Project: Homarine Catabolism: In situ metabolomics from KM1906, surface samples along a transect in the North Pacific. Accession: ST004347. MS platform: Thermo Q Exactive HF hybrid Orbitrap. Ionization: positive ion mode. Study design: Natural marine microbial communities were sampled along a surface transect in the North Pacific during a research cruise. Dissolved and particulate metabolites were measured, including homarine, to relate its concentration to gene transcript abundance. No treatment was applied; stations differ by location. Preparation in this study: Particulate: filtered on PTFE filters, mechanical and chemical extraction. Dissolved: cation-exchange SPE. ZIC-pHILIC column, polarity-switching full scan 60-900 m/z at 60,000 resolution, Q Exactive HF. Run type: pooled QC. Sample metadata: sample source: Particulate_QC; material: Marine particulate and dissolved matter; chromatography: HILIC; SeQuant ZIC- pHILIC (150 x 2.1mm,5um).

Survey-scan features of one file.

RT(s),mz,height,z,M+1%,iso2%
209,170.027,2.5e4,-,-,-
210,221.096,9.6e4,-,-,-
210,93.041,7.5e4,-,-,-
210,125.079,2.9e4,-,-,-
210,67.030,2.6e4,-,-,-
211,152.068,3.5e4,-,-,-
211,150.055,3.1e4,-,-,-
211,170.997,2.6e4,-,-,-
212,99.092,2.7e4,-,-,-
212,151.012,2.3e4,-,-,-
213,172.091,9.8e4,-,-,-
213,154.077,5.8e4,-,-,-
213,60.058,4.1e4,-,-,-
213,141.066,4.0e4,-,-,-
213,193.134,3.1e4,-,-,-
214,137.065,1.4e5,-,-,-
214,222.099,1.1e5,-,-,-
214,170.101,3.5e4,-,-,-
214,214.180,2.9e4,-,-,-
214,286.176,2.9e4,-,-,-
215,86.061,2.0e5,-,-,-
215,199.169,4.2e4,-,-,-
215,273.095,3.4e4,-,-,-
215,151.116,3.3e4,-,-,-
215,185.165,2.8e4,-,-,-
215,227.286,2.7e4,-,-,-
215,548.151,2.6e4,-,-,-
215,160.023,2.3e4,-,-,-
215,139.075,2.3e4,-,-,-
215,195.082,2.3e4,-,-,-
216,193.002,1.9e5,-,-,-
216,253.106,1.1e5,-,-,-
216,154.080,5.7e4,-,-,-
216,178.072,5.7e4,-,-,-
216,234.185,3.8e4,-,-,-
216,119.036,3.5e4,-,-,-
216,236.074,3.0e4,-,-,-
216,361.209,2.9e4,-,-,-
216,213.160,2.5e4,-,-,-
217,173.100,4.6e4,-,-,-
